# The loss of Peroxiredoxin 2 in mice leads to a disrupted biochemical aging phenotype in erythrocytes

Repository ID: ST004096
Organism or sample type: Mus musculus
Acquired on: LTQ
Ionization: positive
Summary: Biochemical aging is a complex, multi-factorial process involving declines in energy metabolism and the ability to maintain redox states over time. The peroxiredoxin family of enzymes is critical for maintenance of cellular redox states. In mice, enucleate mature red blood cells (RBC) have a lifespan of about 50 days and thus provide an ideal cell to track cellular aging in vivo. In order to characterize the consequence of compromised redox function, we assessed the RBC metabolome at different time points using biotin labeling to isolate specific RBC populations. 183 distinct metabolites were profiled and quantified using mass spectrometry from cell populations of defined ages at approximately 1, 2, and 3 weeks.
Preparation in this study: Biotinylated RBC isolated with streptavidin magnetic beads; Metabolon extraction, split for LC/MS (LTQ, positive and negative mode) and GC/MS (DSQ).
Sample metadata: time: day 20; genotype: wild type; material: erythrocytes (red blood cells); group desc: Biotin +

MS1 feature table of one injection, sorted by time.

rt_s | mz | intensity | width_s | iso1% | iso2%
367 | 272.2 | 3.2e4 | 3 | - | -
367 | 652.4 | 2.6e4 | 3 | - | -
367 | 331.8 | 2.3e4 | 4 | - | -
367 | 740.3 | 2.1e4 | 8 | - | -
367 | 313.2 | 2.0e4 | 6 | - | -
367 | 221.2 | 1.8e4 | 4 | - | -
367 | 923.6 | 1.6e4 | 6 | - | -
367 | 289.2 | 1.4e4 | 4 | - | -
367 | 635.5 | 1.4e4 | 6 | - | -
367 | 666.4 | 1.4e4 | 4 | - | -
367 | 291.2 | 1.3e4 | 8 | - | -
367 | 370.3 | 1.3e4 | 5 | - | -
367 | 725.0 | 1.3e4 | 4 | - | -
367 | 307.2 | 6.3e4 | 3 | - | -
367 | 328.1 | 4.6e4 | 4 | - | -
367 | 681.5 | 4.4e4 | 1 | - | -
367 | 846.4 | 3.1e4 | 4 | - | -
367 | 702.6 | 2.8e4 | 7 | - | -
367 | 703.7 | 2.3e4 | 3 | - | -
367 | 921.5 | 1.8e4 | 3 | - | -
367 | 399.3 | 4.0e4 | 5 | - | -
367 | 220.1 | 3.7e4 | 11 | - | -
367 | 894.5 | 3.2e4 | 4 | - | -
367 | 498.3 | 3.1e4 | 3 | - | -
367 | 423.4 | 3.0e4 | 3 | - | -
367 | 406.5 | 2.9e4 | 2 | - | -
367 | 222.1 | 2.8e4 | 6 | - | -
367 | 682.1 | 2.7e4 | 5 | 66 | -
367 | 160.3 | 2.7e4 | 6 | - | -
367 | 703.3 | 2.7e4 | 2 | - | -
367 | 861.5 | 2.6e4 | 3 | - | -
367 | 527.8 | 2.4e4 | 2 | - | -
367 | 430.2 | 2.1e4 | 4 | - | -
367 | 292.2 | 1.9e4 | 7 | - | -
367 | 730.6 | 1.8e4 | 5 | - | -
367 | 761.6 | 1.6e4 | 2 | - | -
368 | 330.7 | 8.3e4 | 5 | - | -
368 | 824.3 | 7.6e4 | 3 | - | -
368 | 738.4 | 5.9e4 | 3 | 53 | -
368 | 104.2 | 5.8e4 | 3 | - | -
368 | 837.5 | 5.6e4 | 3 | - | -
368 | 393.2 | 4.7e4 | 10 | - | -
368 | 802.3 | 4.6e4 | 3 | - | -
368 | 329.7 | 4.4e4 | 4 | - | -
368 | 189.1 | 4.3e4 | 9 | - | -
368 | 416.5 | 4.3e4 | 5 | - | -
368 | 490.3 | 4.1e4 | 2 | - | -
368 | 637.8 | 3.9e4 | 3 | - | -
368 | 273.2 | 3.8e4 | 3 | - | -
368 | 463.7 | 3.5e4 | 1 | - | -
368 | 305.3 | 3.4e4 | 3 | - | -
368 | 389.4 | 3.4e4 | 3 | - | -
368 | 334.3 | 3.2e4 | 8 | - | -
368 | 317.9 | 3.2e4 | 1 | - | -
368 | 415.5 | 3.2e4 | 2 | - | -
368 | 459.4 | 3.1e4 | 5 | - | -
368 | 659.3 | 2.9e4 | 2 | - | -
368 | 577.3 | 2.5e4 | 5 | - | -
368 | 721.1 | 2.5e4 | 3 | - | -
368 | 335.2 | 2.3e4 | 6 | - | -
368 | 261.2 | 2.2e4 | 4 | - | -
368 | 506.2 | 2.1e4 | 4 | - | -
368 | 243.2 | 2.0e4 | 2 | - | -
368 | 236.1 | 1.9e4 | 7 | - | -
368 | 624.7 | 1.7e4 | 5 | - | -
368 | 118.3 | 1.5e4 | 9 | - | -
368 | 252.2 | 1.4e4 | 8 | - | -
368 | 375.4 | 8.1e4 | 2 | 40 | -
368 | 445.3 | 6.8e4 | 2 | 43 | -
368 | 447.3 | 6.7e4 | 3 | - | -
368 | 850.7 | 4.9e4 | 2 | - | -
368 | 428.1 | 4.9e4 | 3 | - | -
368 | 461.4 | 4.5e4 | 2 | - | -
368 | 526.2 | 4.3e4 | 5 | - | -
368 | 776.4 | 4.3e4 | 4 | - | -
368 | 774.4 | 3.9e4 | 2 | 55 | -
368 | 319.1 | 3.7e4 | 2 | - | -
368 | 659.9 | 3.3e4 | 2 | - | -
368 | 745.4 | 3.1e4 | 9 | - | -
368 | 778.4 | 3.0e4 | 2 | - | -
368 | 848.6 | 2.6e4 | 3 | - | -
368 | 475.4 | 2.5e4 | 2 | - | -
368 | 857.5 | 2.5e4 | 2 | - | -
368 | 865.3 | 2.4e4 | 2 | - | -
368 | 367.3 | 2.3e4 | 8 | - | -
368 | 730.1 | 2.2e4 | 2 | - | -
368 | 734.5 | 2.2e4 | 4 | - | -
368 | 452.3 | 2.0e4 | 4 | - | -
368 | 373.4 | 1.9e4 | 3 | - | -
368 | 457.3 | 1.9e4 | 8 | - | -
368 | 247.2 | 1.8e4 | 5 | - | -
368 | 691.8 | 1.5e4 | 5 | - | -
368 | 378.3 | 1.3e4 | 8 | - | -
368 | 920.4 | 1.3e4 | 3 | - | -
369 | 842.8 | 7.2e4 | 3 | 56 | -
369 | 839.5 | 6.7e4 | 4 | - | -
369 | 831.4 | 6.5e4 | 8 | - | -
369 | 503.2 | 5.6e4 | 6 | 46 | -
369 | 434.2 | 5.5e4 | 5 | - | -
369 | 896.5 | 4.3e4 | 6 | - | -
